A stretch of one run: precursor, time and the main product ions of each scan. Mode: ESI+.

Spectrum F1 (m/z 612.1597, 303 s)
{"peakList": [[207.0325, 10], [223.0630, 17], [266.9971, 12], [281.0513, 85], [297.0835, 33], [299.0620, 6], [355.0695, 86], [356.0676, 3], [357.0663, 5], [371.0981, 31], [373.0836, 7], [487.0538, 2], [595.1326, 21], [612.1674, 100]]}

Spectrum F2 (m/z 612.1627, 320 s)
{"peakList": [[207.0316, 13], [223.0625, 22], [265.0196, 4], [266.9984, 6], [281.0502, 100], [297.0816, 54], [299.0611, 7], [355.0689, 70], [371.1012, 4], [373.0804, 6], [595.1343, 22], [612.1609, 61]]}

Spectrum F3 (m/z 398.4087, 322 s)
{"peakList": [[59.0630, 47], [88.1117, 3], [286.1725, 3], [338.9613, 3], [339.2732, 3], [340.3585, 100], [353.3736, 5], [380.3087, 4], [381.2492, 9], [381.2744, 2], [381.2904, 2], [381.3398, 2], [381.3726, 7], [398.4070, 36]]}

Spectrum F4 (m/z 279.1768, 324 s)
{"peakList": [[54.9892, 3], [88.1133, 2], [98.9762, 100], [121.0297, 3], [149.0232, 43], [158.9967, 45], [159.0324, 65], [173.0500, 3], [201.0462, 23], [205.0850, 4], [219.0199, 2], [219.0531, 18], [219.0901, 16]]}

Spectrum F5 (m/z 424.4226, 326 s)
{"peakList": [[59.0626, 100], [59.0714, 21], [89.0562, 4], [133.0856, 7], [135.1065, 5], [155.1411, 5], [239.1496, 65], [325.3203, 4], [366.3672, 4], [406.3023, 13], [407.3463, 34], [424.4197, 57]]}

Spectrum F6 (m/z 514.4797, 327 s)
{"peakList": [[88.1119, 99], [392.1474, 12], [413.2676, 100], [514.4846, 97]]}

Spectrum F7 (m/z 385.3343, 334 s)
{"peakList": [[59.0563, 4], [87.0490, 4], [115.0392, 50], [115.0600, 19], [117.0892, 2], [133.0494, 3], [263.2752, 9], [368.1956, 8], [368.2674, 5], [368.3825, 8], [385.3295, 100]]}

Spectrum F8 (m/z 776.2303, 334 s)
{"peakList": [[223.0636, 7], [266.9993, 8], [281.0509, 21], [297.0820, 7], [341.0175, 18], [355.0695, 44], [371.1012, 45], [415.0363, 3], [429.0878, 25], [445.1204, 27], [503.1060, 18], [519.1381, 6], [741.1927, 20], [776.2299, 100]]}

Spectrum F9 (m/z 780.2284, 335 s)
{"peakList": [[281.0523, 5], [343.0165, 7], [355.0718, 5], [356.0675, 6], [357.0692, 13], [358.0685, 5], [359.0658, 6], [372.1005, 6], [373.0994, 13], [431.0842, 8], [447.1168, 6], [507.1038, 6], [745.1895, 15], [780.2272, 100]]}

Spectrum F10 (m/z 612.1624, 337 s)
{"peakList": [[207.0315, 12], [223.0630, 22], [266.9994, 9], [281.0504, 65], [297.0830, 32], [299.0615, 5], [355.0698, 62], [357.0667, 6], [371.1014, 16], [373.0777, 3], [400.9959, 3], [505.0913, 6], [595.1337, 29], [612.1649, 100]]}

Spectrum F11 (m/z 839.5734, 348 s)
{"peakList": [[579.5336, 100], [822.5480, 11], [839.5729, 16]]}

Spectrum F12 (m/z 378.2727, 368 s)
{"peakList": [[86.1017, 11], [124.9973, 11], [162.9466, 100], [222.0229, 15], [256.9708, 12], [264.2664, 43], [279.1055, 13], [369.2633, 66], [369.2812, 34]]}

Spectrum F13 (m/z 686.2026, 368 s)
{"peakList": [[190.9981, 2], [207.0340, 8], [223.0631, 11], [266.9958, 16], [281.0491, 23], [297.0832, 7], [341.0140, 5], [355.0688, 100], [371.0997, 75], [373.0735, 2], [373.0900, 3], [429.0899, 11], [669.1462, 3]]}

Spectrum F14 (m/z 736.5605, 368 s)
{"peakList": [[264.2657, 1], [294.2798, 2], [346.0113, 1], [469.8068, 1], [516.5114, 9], [517.5185, 1], [534.5248, 9], [652.4478, 1], [666.4471, 1], [696.4535, 1], [696.4757, 1], [707.0281, 7], [707.5286, 1], [736.5610, 100]]}

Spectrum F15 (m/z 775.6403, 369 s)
{"peakList": [[184.0729, 23], [717.5898, 100], [775.6417, 14]]}

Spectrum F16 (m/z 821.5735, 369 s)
{"peakList": [[556.5067, 11], [680.4979, 23], [739.5722, 100], [818.5429, 3], [821.5746, 83]]}

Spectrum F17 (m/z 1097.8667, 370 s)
{"peakList": [[556.5032, 7], [680.4985, 17], [739.5711, 100], [740.5723, 10], [1097.8605, 45]]}

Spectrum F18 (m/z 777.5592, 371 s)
{"peakList": [[184.0733, 15], [458.2364, 7], [517.3027, 4], [556.5060, 17], [680.4940, 18], [680.5273, 5], [718.0217, 12], [718.5950, 16], [719.5973, 90], [739.5724, 68], [740.5776, 9], [747.5499, 36], [748.0490, 8], [777.5618, 100]]}

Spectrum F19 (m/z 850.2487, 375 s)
{"peakList": [[223.0635, 4], [266.9983, 6], [281.0509, 11], [297.0820, 4], [341.0180, 13], [355.0699, 44], [371.1011, 33], [429.0878, 18], [445.1194, 21], [503.1070, 6], [519.1379, 4], [577.1241, 3], [815.2111, 19], [850.2499, 100]]}

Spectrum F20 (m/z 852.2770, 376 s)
{"peakList": [[281.0510, 27], [341.0175, 28], [355.0683, 100], [356.0699, 49], [357.0672, 68], [371.1015, 66], [372.1033, 34], [373.0977, 50], [429.0881, 28], [431.0865, 33], [445.1198, 35], [446.1197, 20], [447.1176, 40], [817.2120, 84]]}

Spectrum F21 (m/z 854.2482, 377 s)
{"peakList": [[343.0164, 4], [355.0685, 8], [356.0696, 7], [357.0676, 13], [358.0693, 5], [359.0669, 4], [371.1019, 6], [372.1007, 4], [373.0981, 11], [374.1012, 4], [431.0848, 6], [447.1174, 6], [819.2097, 13], [854.2462, 100]]}

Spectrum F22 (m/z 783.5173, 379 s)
{"peakList": [[253.2472, 3], [408.9889, 2], [445.1914, 3], [445.2057, 4], [543.1772, 10], [561.1846, 3], [579.5323, 100], [580.5292, 9], [581.5477, 5], [630.2053, 3], [715.4308, 4], [715.4644, 7], [766.5627, 2], [783.5103, 67]]}

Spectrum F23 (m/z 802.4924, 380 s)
{"peakList": [[223.9665, 3], [445.2005, 23], [463.2173, 3], [532.2298, 26], [579.5424, 4], [715.4571, 56], [767.2468, 1], [802.4933, 100]]}

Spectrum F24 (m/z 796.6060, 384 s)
{"peakList": [[327.2904, 3], [579.5347, 100], [796.6046, 87]]}

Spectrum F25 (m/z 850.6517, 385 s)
{"peakList": [[100.1130, 3], [327.2895, 1], [579.5342, 21], [734.4599, 1], [789.5059, 1], [790.4985, 29], [850.6529, 100]]}

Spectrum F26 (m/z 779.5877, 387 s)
{"peakList": [[86.0612, 2], [182.9987, 3], [579.5354, 100], [580.5359, 57], [762.5568, 33], [779.5981, 9]]}

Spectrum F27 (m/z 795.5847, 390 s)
{"peakList": [[579.5333, 100], [778.5580, 16], [795.5848, 11]]}

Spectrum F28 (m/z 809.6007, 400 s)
{"peakList": [[579.5338, 100], [792.5745, 18], [809.6003, 10]]}

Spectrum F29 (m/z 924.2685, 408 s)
{"peakList": [[223.0629, 2], [266.9984, 4], [281.0501, 7], [297.0820, 2], [341.0172, 10], [355.0692, 29], [371.1005, 27], [429.0877, 24], [445.1181, 18], [503.1064, 4], [519.1376, 3], [651.1431, 1], [889.2280, 16], [924.2663, 100]]}

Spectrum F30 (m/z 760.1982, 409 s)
{"peakList": [[207.0341, 3], [223.0629, 5], [266.9981, 8], [281.0522, 8], [297.0818, 2], [341.0165, 8], [355.0692, 43], [369.9311, 1], [371.1003, 48], [429.0884, 14], [445.1208, 11], [447.1053, 2], [760.1968, 100]]}

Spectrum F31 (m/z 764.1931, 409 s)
{"peakList": [[327.2942, 2], [355.0749, 2], [357.0637, 5], [358.0663, 3], [371.0990, 4], [372.0992, 3], [373.0951, 6], [374.1008, 3], [375.0951, 2], [579.5315, 100], [764.1966, 41]]}

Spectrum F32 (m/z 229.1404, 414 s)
{"peakList": [[55.0544, 34], [83.0877, 9], [95.9632, 100], [111.0440, 22], [127.0842, 23], [127.9565, 75], [127.9712, 17], [128.0703, 49], [168.9771, 27], [169.9573, 7], [187.1189, 96], [211.1024, 22], [211.1377, 45], [212.1808, 52]]}

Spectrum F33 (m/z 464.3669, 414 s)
{"peakList": [[74.0979, 100], [88.1135, 19], [147.0676, 13], [165.0428, 3], [207.0315, 9], [209.0367, 7], [342.0261, 27], [343.0179, 54], [405.2551, 5], [431.0605, 5], [431.0863, 36], [447.1208, 67], [447.3456, 6], [464.3680, 91]]}

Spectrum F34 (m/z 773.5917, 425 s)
{"peakList": [[184.0723, 20], [492.3435, 5], [579.5354, 4], [601.5164, 10], [725.5090, 16], [762.5996, 100], [763.6041, 9], [773.5879, 16]]}

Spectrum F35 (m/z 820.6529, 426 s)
{"peakList": [[184.0726, 12], [762.5997, 100], [820.6521, 20]]}

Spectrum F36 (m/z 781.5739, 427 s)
{"peakList": [[230.2448, 1], [433.2736, 2], [492.3409, 21], [492.3801, 3], [579.5293, 4], [579.5529, 1], [646.4597, 7], [654.2533, 1], [741.4355, 1], [741.4697, 3], [752.0331, 2], [762.5873, 1], [779.0885, 2], [781.5765, 100]]}

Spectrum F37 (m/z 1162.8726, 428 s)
{"peakList": [[59.0635, 1], [492.3584, 2], [534.5369, 5], [552.5145, 3], [552.5477, 2], [579.5242, 3], [610.5861, 25], [611.5902, 26], [646.9847, 1], [781.6395, 2], [784.5880, 1], [1071.7958, 2], [1127.0236, 2], [1162.8719, 100]]}

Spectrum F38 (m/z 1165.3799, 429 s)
{"peakList": [[601.5154, 4], [725.4769, 6], [725.5131, 3], [726.5417, 4], [784.5841, 100], [785.5631, 10], [785.5844, 10], [1165.3785, 59]]}

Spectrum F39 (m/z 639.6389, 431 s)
{"peakList": [[88.1134, 45], [264.2678, 7], [282.2797, 1], [516.5095, 2], [534.5242, 23], [552.5314, 7], [639.6367, 100]]}

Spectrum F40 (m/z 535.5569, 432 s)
{"peakList": [[252.2685, 9], [253.2713, 7], [264.2685, 94], [265.2723, 100], [270.2805, 2], [271.2823, 2], [282.2801, 12], [283.2838, 15], [505.5167, 7], [517.5119, 29], [533.8223, 3]]}

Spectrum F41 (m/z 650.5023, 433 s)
{"peakList": [[88.1160, 1], [334.2414, 27], [394.2588, 12], [534.5344, 2], [542.4538, 5], [572.4969, 6], [615.3994, 3], [650.4988, 100]]}

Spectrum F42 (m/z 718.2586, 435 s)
{"peakList": [[119.0842, 13], [184.0761, 28], [445.2085, 21], [543.1759, 5], [579.5336, 100], [580.5464, 7], [586.2156, 27], [701.4171, 48], [701.4412, 8], [701.4951, 16], [715.4343, 4], [718.2515, 16]]}

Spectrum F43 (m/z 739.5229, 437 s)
{"peakList": [[290.9332, 2], [445.2159, 2], [525.1667, 2], [543.1647, 4], [543.1859, 3], [556.5215, 2], [568.2390, 2], [579.5327, 44], [581.1791, 2], [586.2243, 17], [599.2033, 4], [680.4907, 5], [715.4641, 6], [739.5285, 100]]}

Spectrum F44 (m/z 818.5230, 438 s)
{"peakList": [[445.1983, 4], [488.2429, 2], [715.4510, 13], [758.4971, 100], [818.5186, 29]]}

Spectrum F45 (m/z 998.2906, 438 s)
{"peakList": [[221.0836, 1], [223.0629, 1], [266.9984, 2], [281.0506, 6], [297.0812, 1], [341.0169, 6], [355.0687, 18], [371.1003, 18], [429.0865, 14], [445.1173, 13], [503.1052, 7], [519.1386, 2], [963.2472, 12], [998.2856, 100]]}

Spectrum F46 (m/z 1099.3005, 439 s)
{"peakList": [[579.5256, 13], [742.5317, 13], [764.5261, 5], [1039.2874, 8], [1039.4922, 28], [1055.4343, 14], [1069.4960, 2], [1099.2931, 100]]}

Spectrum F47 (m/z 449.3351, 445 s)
{"peakList": [[59.0629, 59], [431.4641, 1], [449.3386, 100]]}

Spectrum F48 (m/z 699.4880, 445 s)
{"peakList": [[579.5320, 21], [601.5153, 31], [697.2680, 1], [699.4918, 100]]}

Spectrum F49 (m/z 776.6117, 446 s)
{"peakList": [[184.0742, 14], [430.0814, 1], [445.2016, 8], [446.1931, 4], [446.2199, 3], [715.4705, 5], [716.4556, 66], [776.6146, 100]]}

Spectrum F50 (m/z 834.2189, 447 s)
{"peakList": [[207.0331, 1], [223.0632, 2], [266.9973, 3], [281.0501, 6], [297.0844, 3], [341.0175, 5], [355.0690, 26], [369.9191, 1], [371.1014, 28], [429.0857, 10], [445.1196, 12], [447.0961, 1], [834.2165, 100]]}

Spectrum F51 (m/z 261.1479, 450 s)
{"peakList": [[98.9759, 100], [99.9791, 30], [140.0015, 25], [140.9630, 12], [141.0056, 30], [141.0406, 20], [158.9992, 26], [159.0317, 23], [159.9993, 17], [160.0333, 22], [200.0554, 9], [201.0594, 19], [201.0975, 9], [219.0912, 17]]}

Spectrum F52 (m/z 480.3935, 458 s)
{"peakList": [[88.1126, 98], [89.1153, 44], [90.1182, 4], [223.0650, 2], [445.3707, 3], [463.2479, 2], [463.3783, 2], [480.3964, 100]]}

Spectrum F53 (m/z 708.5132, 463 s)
{"peakList": [[383.1329, 2], [439.1986, 5], [495.2628, 13], [551.3270, 16], [551.3605, 1], [593.5391, 3], [607.3901, 27], [663.4514, 52], [708.5078, 100]]}

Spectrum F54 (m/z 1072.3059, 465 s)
{"peakList": [[221.0852, 1], [266.9982, 2], [281.0512, 4], [297.0814, 1], [341.0185, 4], [355.0693, 15], [371.0992, 15], [429.0864, 9], [445.1182, 10], [503.1044, 5], [519.1413, 2], [577.1182, 1], [1037.2684, 11], [1072.3025, 100]]}

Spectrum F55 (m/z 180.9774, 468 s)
{"peakList": [[98.9727, 30], [98.9811, 100], [121.1276, 100], [180.9791, 41]]}

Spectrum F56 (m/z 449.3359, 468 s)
{"peakList": [[59.0631, 66], [350.3348, 1], [350.3564, 2], [449.3366, 100]]}

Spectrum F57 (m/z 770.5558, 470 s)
{"peakList": [[164.0073, 5], [227.1224, 1], [339.3394, 2], [411.0927, 7], [483.3567, 2], [511.4115, 2], [586.8838, 3], [607.5583, 6], [629.5477, 13], [629.5950, 7], [705.4615, 2], [727.5304, 14], [735.6252, 4], [770.5588, 100]]}

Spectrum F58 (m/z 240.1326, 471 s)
{"peakList": [[85.0408, 37], [115.0167, 3], [127.0861, 56], [129.0377, 3], [149.0248, 11], [156.0752, 3], [157.9729, 5], [163.0706, 3], [177.0551, 4], [180.9779, 7], [198.0915, 7], [198.1225, 5], [223.1084, 5], [240.1350, 100]]}

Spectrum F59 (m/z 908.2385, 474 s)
{"peakList": [[207.0331, 1], [223.0613, 2], [267.0004, 3], [281.0495, 7], [297.0828, 3], [341.0183, 8], [355.0694, 21], [371.1012, 20], [429.0869, 11], [445.1183, 16], [503.1073, 2], [519.1361, 2], [521.1183, 2], [908.2359, 100]]}

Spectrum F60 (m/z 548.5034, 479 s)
{"peakList": [[149.0598, 9], [163.1116, 71], [167.0688, 4], [205.1207, 30], [223.1327, 8], [273.1681, 4], [313.2371, 9], [317.0960, 4], [401.2277, 5], [419.3502, 10], [475.4144, 100], [531.3494, 4], [531.4722, 21], [548.4985, 82]]}

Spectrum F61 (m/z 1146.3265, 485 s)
{"peakList": [[221.0834, 1], [266.9983, 1], [281.0509, 4], [341.0164, 5], [355.0701, 14], [371.1007, 13], [429.0887, 12], [445.1195, 10], [503.1082, 4], [519.1390, 2], [577.1243, 1], [1095.2535, 1], [1111.2871, 13], [1146.3260, 100]]}

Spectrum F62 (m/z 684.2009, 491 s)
{"peakList": [[147.0652, 2], [207.0317, 3], [221.0839, 5], [266.9986, 3], [281.0506, 3], [295.1029, 1], [324.9859, 1], [341.0173, 20], [355.0681, 13], [400.9835, 2], [429.0882, 30], [475.0022, 1], [489.0555, 1], [684.2020, 100]]}

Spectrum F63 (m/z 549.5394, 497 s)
{"peakList": [[107.0495, 17], [108.0525, 4], [149.0589, 35], [150.0623, 12], [163.1112, 5], [167.0697, 18], [168.0729, 6], [205.1210, 3], [419.3513, 26], [420.3537, 81], [475.4161, 14], [476.4178, 100], [489.2531, 2], [532.4823, 15]]}

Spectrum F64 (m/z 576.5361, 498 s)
{"peakList": [[89.0601, 3], [102.1261, 5], [121.0614, 4], [133.0840, 7], [233.1891, 3], [277.2065, 3], [277.2192, 15], [321.2354, 3], [447.2574, 5], [447.2846, 3], [559.3826, 41], [559.4749, 3], [574.6918, 4], [576.5305, 100]]}

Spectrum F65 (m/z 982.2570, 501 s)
{"peakList": [[223.0622, 1], [266.9975, 2], [281.0497, 4], [297.0830, 2], [341.0167, 5], [355.0693, 16], [371.1003, 16], [415.0329, 1], [429.0870, 8], [445.1187, 12], [503.1049, 2], [519.1384, 3], [979.1099, 1], [982.2562, 100]]}

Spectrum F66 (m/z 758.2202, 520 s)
{"peakList": [[147.0655, 2], [207.0325, 2], [221.0844, 4], [266.9980, 1], [281.0511, 18], [295.1021, 1], [326.9645, 2], [341.0181, 8], [355.0689, 6], [415.0352, 6], [429.0881, 9], [503.1069, 14], [741.1915, 1], [758.2202, 100]]}

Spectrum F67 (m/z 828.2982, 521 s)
{"peakList": [[88.1127, 25], [646.4850, 2], [733.4604, 3], [768.3755, 3], [811.6646, 3], [828.3035, 100]]}

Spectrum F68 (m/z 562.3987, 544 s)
{"peakList": [[88.1136, 27], [102.1329, 3], [121.0728, 1], [442.0955, 2], [475.3223, 3], [482.4184, 1], [502.1182, 3], [527.2925, 3], [545.3577, 4], [545.3775, 1], [562.3992, 100]]}

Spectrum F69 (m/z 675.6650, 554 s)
{"peakList": [[360.3519, 62], [640.6266, 100], [658.6372, 4], [675.6646, 21]]}

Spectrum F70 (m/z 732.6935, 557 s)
{"peakList": [[74.0985, 4], [75.1049, 1], [88.1131, 14], [337.2392, 3], [360.3506, 1], [579.5331, 1], [640.6329, 5], [641.6344, 10], [659.6420, 1], [696.5809, 4], [696.6061, 1], [730.3571, 1], [732.6960, 100]]}

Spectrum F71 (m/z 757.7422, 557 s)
{"peakList": [[55.0556, 1], [83.0868, 2], [100.1129, 29], [337.2407, 7], [338.2417, 6], [397.2905, 1], [398.2943, 1], [696.5679, 1], [697.5869, 19], [757.7416, 100]]}

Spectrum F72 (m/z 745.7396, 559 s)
{"peakList": [[88.0759, 6], [88.1126, 90], [679.6066, 4], [685.6247, 11], [745.7375, 100]]}

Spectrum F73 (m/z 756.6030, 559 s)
{"peakList": [[337.2418, 19], [338.2549, 1], [397.2956, 3], [416.3072, 2], [636.5162, 1], [694.3661, 1], [696.5838, 37], [756.6032, 100]]}

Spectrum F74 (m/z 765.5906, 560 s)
{"peakList": [[107.9655, 2], [580.5380, 12], [664.6358, 5], [680.6186, 100], [683.6270, 3], [703.6002, 6], [765.5944, 90]]}

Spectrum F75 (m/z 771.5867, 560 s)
{"peakList": [[352.2156, 13], [360.3481, 2], [431.2623, 2], [431.2816, 8], [431.3049, 4], [640.6024, 3], [640.6317, 11], [706.4564, 7], [711.5580, 25], [711.6064, 3], [741.5766, 2], [753.5766, 2], [754.4956, 4], [771.5781, 100]]}

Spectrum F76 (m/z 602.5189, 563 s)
{"peakList": [[88.1134, 53], [212.1183, 6], [525.2167, 3], [602.5162, 100]]}

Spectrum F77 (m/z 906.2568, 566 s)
{"peakList": [[147.0650, 1], [207.0318, 1], [221.0840, 4], [266.9981, 1], [281.0502, 5], [295.1029, 1], [341.0177, 6], [355.0691, 14], [400.9857, 1], [415.0364, 1], [429.0879, 20], [503.1067, 2], [889.2309, 1], [906.2581, 100]]}

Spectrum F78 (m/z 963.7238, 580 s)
{"peakList": [[291.2309, 10], [347.2568, 3], [655.4927, 12], [945.7307, 1], [963.7271, 100]]}

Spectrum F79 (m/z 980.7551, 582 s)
{"peakList": [[221.0833, 2], [281.0503, 6], [291.2311, 8], [341.0163, 3], [355.0690, 5], [429.0895, 7], [430.0872, 4], [503.1062, 5], [504.1082, 4], [655.4919, 11], [963.7280, 100], [980.7554, 25]]}

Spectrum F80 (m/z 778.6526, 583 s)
{"peakList": [[193.0162, 4], [221.0475, 19], [237.0445, 3], [461.2928, 6], [473.3306, 30], [489.3260, 2], [713.5736, 4], [725.6077, 11], [743.6183, 100], [760.6441, 4], [761.6330, 9], [778.6594, 69]]}

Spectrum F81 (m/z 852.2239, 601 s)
{"peakList": [[546.7628, 3], [547.7635, 22], [547.8058, 1], [548.7699, 25], [549.3495, 1], [549.7726, 13], [550.7840, 1], [610.8829, 2], [611.8747, 17], [612.8853, 11], [613.8940, 3], [801.6075, 1], [817.6711, 7], [852.2264, 100]]}

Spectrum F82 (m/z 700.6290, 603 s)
{"peakList": [[143.0141, 15], [413.3074, 30], [431.3179, 3], [537.4827, 3], [580.5315, 22], [602.5256, 30], [683.6003, 100], [700.6243, 62]]}

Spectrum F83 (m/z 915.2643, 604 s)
{"peakList": [[223.0625, 9], [266.9963, 9], [281.0511, 30], [341.0148, 21], [355.0704, 59], [371.1030, 48], [372.0964, 12], [429.0908, 35], [445.1198, 39], [503.1071, 14], [519.1328, 15], [855.1163, 8], [855.5064, 8], [915.2606, 100]]}

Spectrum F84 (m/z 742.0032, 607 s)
{"peakList": [[576.8415, 1], [577.8525, 27], [659.9295, 10], [739.6264, 1], [742.0078, 100]]}

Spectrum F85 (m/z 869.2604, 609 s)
{"peakList": [[563.7892, 3], [564.8000, 33], [565.8074, 20], [566.8083, 1], [611.8815, 1], [612.8790, 18], [613.8934, 9], [869.2602, 100]]}

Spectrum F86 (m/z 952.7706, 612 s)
{"peakList": [[266.9968, 7], [281.0506, 15], [341.0168, 14], [355.0691, 41], [356.0698, 10], [371.1017, 37], [372.1008, 7], [429.0874, 18], [445.1203, 20], [621.2903, 15], [845.5404, 49], [875.5875, 11], [905.6226, 7], [952.7642, 100]]}

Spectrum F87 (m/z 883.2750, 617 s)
{"peakList": [[577.8121, 1], [578.8155, 19], [579.8212, 21], [580.8273, 13], [581.8345, 5], [582.8350, 1], [609.8555, 1], [610.8712, 11], [611.8792, 10], [612.8817, 6], [613.8892, 2], [614.8942, 1], [883.2756, 100]]}

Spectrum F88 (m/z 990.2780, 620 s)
{"peakList": [[223.0617, 6], [267.0016, 5], [281.0471, 10], [282.0494, 5], [341.0171, 10], [355.0686, 24], [356.0714, 9], [371.0992, 24], [372.0993, 8], [429.0904, 15], [445.1206, 12], [905.2652, 21], [908.2845, 71], [990.2764, 100]]}

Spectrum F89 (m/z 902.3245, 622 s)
{"peakList": [[596.8562, 5], [597.8628, 58], [598.8670, 5], [612.8858, 2], [613.8905, 33], [614.8950, 2], [902.3231, 100]]}

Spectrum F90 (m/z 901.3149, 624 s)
{"peakList": [[595.8423, 1], [595.8625, 1], [596.8552, 30], [597.8619, 18], [598.8665, 1], [611.8830, 1], [612.8843, 18], [613.8884, 9], [901.3132, 100]]}

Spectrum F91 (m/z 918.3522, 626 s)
{"peakList": [[611.9342, 3], [612.8843, 25], [613.8903, 96], [614.8981, 27], [615.5195, 2], [615.8932, 4], [915.4202, 3], [918.3494, 100]]}

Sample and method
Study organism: Homo sapiens
Title: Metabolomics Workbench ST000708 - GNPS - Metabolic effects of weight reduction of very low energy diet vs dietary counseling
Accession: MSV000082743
